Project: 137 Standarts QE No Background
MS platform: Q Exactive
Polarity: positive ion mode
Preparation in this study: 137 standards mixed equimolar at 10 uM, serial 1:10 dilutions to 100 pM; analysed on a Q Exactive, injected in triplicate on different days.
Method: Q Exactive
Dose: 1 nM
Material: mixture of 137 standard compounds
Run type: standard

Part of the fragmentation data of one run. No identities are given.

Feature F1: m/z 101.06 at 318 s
[83.050, 100]
[86.005, 3]
[89.002, 2]
[90.001, 3]
[101.060, 49]

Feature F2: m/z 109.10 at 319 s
[79.055, 9]
[81.034, 19]
[81.070, 39]
[86.007, 24]
[109.101, 100]

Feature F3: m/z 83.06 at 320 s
[80.035, 31]
[83.061, 100]

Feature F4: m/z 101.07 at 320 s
[83.050, 100]
[84.090, 3]
[89.002, 12]
[90.001, 2]
[101.071, 19]

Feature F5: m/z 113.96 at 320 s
[79.055, 15]
[81.996, 4]
[90.948, 100]
[91.001, 5]
[91.058, 12]
[96.081, 14]
[97.064, 4]
[108.958, 5]
[113.964, 51]

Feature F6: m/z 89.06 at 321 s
[77.999, 21]
[86.007, 1]
[87.005, 100]

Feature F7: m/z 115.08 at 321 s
[79.055, 9]
[91.949, 6]
[92.000, 6]
[97.029, 4]
[97.065, 100]

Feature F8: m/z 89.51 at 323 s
[77.999, 26]
[87.005, 100]

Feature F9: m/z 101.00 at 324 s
[83.050, 100]
[83.086, 2]
[84.089, 3]
[89.003, 16]
[94.910, 2]
[98.008, 5]

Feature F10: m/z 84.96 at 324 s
[84.960, 100]
[85.029, 16]
[85.052, 3]
[85.065, 12]

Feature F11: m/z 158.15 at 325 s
[79.986, 2]
[102.092, 17]
[106.993, 3]
[122.967, 2]
[158.154, 100]

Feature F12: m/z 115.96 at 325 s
[75.027, 85]
[88.022, 6]
[88.076, 12]
[92.948, 10]
[92.999, 11]
[93.037, 100]
[98.069, 7]

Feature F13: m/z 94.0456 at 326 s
[80.035, 100]
[82.014, 84]
[92.000, 12]

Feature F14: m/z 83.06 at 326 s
[80.035, 23]
[83.061, 100]

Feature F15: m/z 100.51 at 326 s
[76.022, 4]
[76.999, 24]
[80.058, 5]
[83.050, 100]
[83.086, 73]
[86.004, 49]
[89.002, 74]
[95.009, 11]
[98.008, 19]

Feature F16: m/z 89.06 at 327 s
[77.999, 29]
[87.005, 100]
[89.060, 1]

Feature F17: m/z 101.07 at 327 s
[83.050, 100]
[83.086, 4]
[89.003, 11]
[98.008, 2]
[101.071, 14]

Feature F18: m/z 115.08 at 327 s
[79.055, 5]
[92.000, 11]
[97.065, 100]

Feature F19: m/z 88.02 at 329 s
[76.998, 13]
[78.080, 9]
[86.007, 100]
[88.022, 55]

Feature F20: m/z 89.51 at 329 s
[75.497, 4]
[77.999, 25]
[87.005, 100]
[87.506, 2]

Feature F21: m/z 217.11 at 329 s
[83.050, 7]
[89.061, 15]
[101.060, 7]
[111.044, 61]
[111.117, 5]
[129.055, 10]
[129.070, 6]
[130.032, 6]
[155.070, 88]
[173.081, 100]
[185.876, 4]
[217.106, 83]

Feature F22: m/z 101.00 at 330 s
[83.050, 100]
[87.002, 3]
[89.003, 23]
[98.008, 10]
[101.004, 5]

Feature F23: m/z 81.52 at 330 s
[79.018, 100]
[79.055, 49]

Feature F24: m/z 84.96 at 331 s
[84.960, 100]
[85.029, 15]
[85.051, 3]
[85.065, 15]

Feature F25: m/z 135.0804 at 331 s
[79.055, 38]
[93.070, 46]
[95.050, 39]
[105.070, 9]
[107.049, 70]
[107.086, 100]
[117.070, 8]
[135.081, 76]

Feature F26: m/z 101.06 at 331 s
[83.050, 100]
[87.866, 2]
[89.002, 9]
[101.060, 44]

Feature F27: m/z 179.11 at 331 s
[119.086, 5]
[151.075, 13]
[155.975, 6]
[160.004, 2]
[161.096, 5]
[172.172, 2]
[179.107, 100]

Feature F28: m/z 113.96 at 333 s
[79.055, 17]
[90.948, 100]
[91.002, 9]
[91.058, 13]
[96.081, 13]
[97.065, 9]
[102.948, 3]
[108.959, 8]
[113.964, 46]

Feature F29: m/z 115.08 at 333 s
[79.055, 7]
[91.949, 4]
[92.000, 8]
[97.065, 100]
[97.102, 4]

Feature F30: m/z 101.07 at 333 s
[83.050, 100]
[83.086, 3]
[84.090, 3]
[84.960, 3]
[86.004, 2]
[89.003, 11]
[101.072, 18]

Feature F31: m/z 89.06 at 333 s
[77.999, 25]
[87.005, 100]

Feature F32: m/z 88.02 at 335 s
[85.007, 20]
[86.004, 19]
[86.007, 100]
[88.022, 77]

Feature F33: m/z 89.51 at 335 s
[75.497, 7]
[77.999, 23]
[87.005, 100]
[87.506, 3]

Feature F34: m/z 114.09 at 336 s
[79.055, 5]
[80.961, 1]
[90.948, 33]
[91.058, 3]
[96.081, 4]
[97.065, 1]
[108.959, 1]
[114.092, 100]

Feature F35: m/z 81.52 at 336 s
[77.017, 6]
[79.018, 100]
[79.055, 63]

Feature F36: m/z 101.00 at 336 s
[83.050, 100]
[83.086, 2]
[84.089, 3]
[84.094, 3]
[89.002, 20]
[98.008, 11]

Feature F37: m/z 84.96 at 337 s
[84.960, 100]
[85.029, 18]
[85.051, 2]
[85.065, 14]

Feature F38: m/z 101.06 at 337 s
[83.050, 100]
[83.086, 5]
[89.003, 11]
[90.001, 4]
[101.060, 55]

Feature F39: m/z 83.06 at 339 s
[80.035, 35]
[83.061, 100]

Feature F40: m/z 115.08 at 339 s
[79.055, 7]
[92.000, 4]
[97.030, 4]
[97.065, 100]

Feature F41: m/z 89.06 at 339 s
[77.999, 28]
[87.005, 100]

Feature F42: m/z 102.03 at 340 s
[79.018, 100]
[84.045, 1]
[84.053, 2]
[88.024, 28]
[91.002, 1]
[98.926, 1]

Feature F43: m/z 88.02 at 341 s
[77.002, 19]
[86.008, 100]
[88.022, 79]

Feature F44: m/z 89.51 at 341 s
[75.497, 5]
[77.999, 25]
[87.005, 100]
[87.506, 3]

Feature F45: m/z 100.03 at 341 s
[76.999, 24]
[79.018, 5]
[82.074, 6]
[83.086, 100]
[86.004, 72]
[88.005, 52]
[89.002, 26]
[95.009, 18]
[97.010, 15]
[98.008, 6]

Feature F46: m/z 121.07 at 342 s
[79.055, 7]
[86.004, 11]
[91.055, 29]
[93.070, 100]

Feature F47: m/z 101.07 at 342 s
[83.050, 100]
[83.086, 2]
[84.089, 3]
[89.003, 9]
[93.128, 2]
[101.071, 16]

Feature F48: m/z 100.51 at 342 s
[76.999, 22]
[82.074, 3]
[83.050, 100]
[83.086, 58]
[86.004, 42]
[89.003, 65]
[95.010, 4]
[98.008, 16]

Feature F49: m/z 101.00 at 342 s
[82.012, 2]
[83.050, 100]
[83.086, 3]
[89.003, 24]
[98.008, 4]

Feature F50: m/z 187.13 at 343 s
[83.086, 13]
[84.960, 22]
[88.022, 100]
[105.935, 11]
[116.952, 8]
[123.945, 6]
[128.951, 13]
[139.822, 7]
[142.068, 7]
[159.008, 11]
[163.940, 43]
[177.017, 9]
[181.951, 10]
[187.126, 83]

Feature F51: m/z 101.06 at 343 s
[83.050, 100]
[84.089, 2]
[89.003, 10]
[90.001, 3]
[101.060, 50]

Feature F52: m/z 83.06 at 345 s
[80.035, 13]
[81.034, 9]
[83.061, 100]

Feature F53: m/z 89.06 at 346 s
[77.999, 28]
[86.007, 1]
[87.005, 100]

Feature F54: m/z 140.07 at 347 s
[80.946, 4]
[81.034, 1]
[98.956, 1]
[105.034, 2]
[111.969, 4]
[114.089, 4]
[116.966, 12]
[129.028, 1]
[138.033, 11]
[140.068, 100]

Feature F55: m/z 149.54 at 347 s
[79.055, 5]
[80.946, 8]
[81.071, 4]
[93.034, 6]
[105.963, 40]
[116.966, 32]
[121.029, 86]
[128.952, 5]
[129.027, 5]
[131.050, 6]
[138.033, 66]
[139.982, 19]
[140.951, 17]
[147.038, 100]

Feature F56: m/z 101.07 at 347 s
[83.050, 100]
[84.089, 3]
[89.002, 11]
[98.008, 5]
[101.071, 17]

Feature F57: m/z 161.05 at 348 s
[78.950, 1]
[88.022, 2]
[105.034, 5]
[114.972, 1]
[117.070, 5]
[120.022, 2]
[129.027, 18]
[133.065, 4]
[137.987, 10]
[138.033, 85]
[147.038, 100]
[156.044, 8]
[158.029, 1]

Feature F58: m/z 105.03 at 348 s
[77.039, 10]
[79.055, 2]
[81.034, 2]
[95.050, 69]
[103.055, 4]
[105.034, 100]

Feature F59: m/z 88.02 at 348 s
[85.007, 23]
[86.008, 100]
[88.022, 52]

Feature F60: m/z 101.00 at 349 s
[79.997, 2]
[82.961, 2]
[83.050, 100]
[83.086, 2]
[84.089, 4]
[89.003, 16]
[90.001, 2]
[98.008, 5]
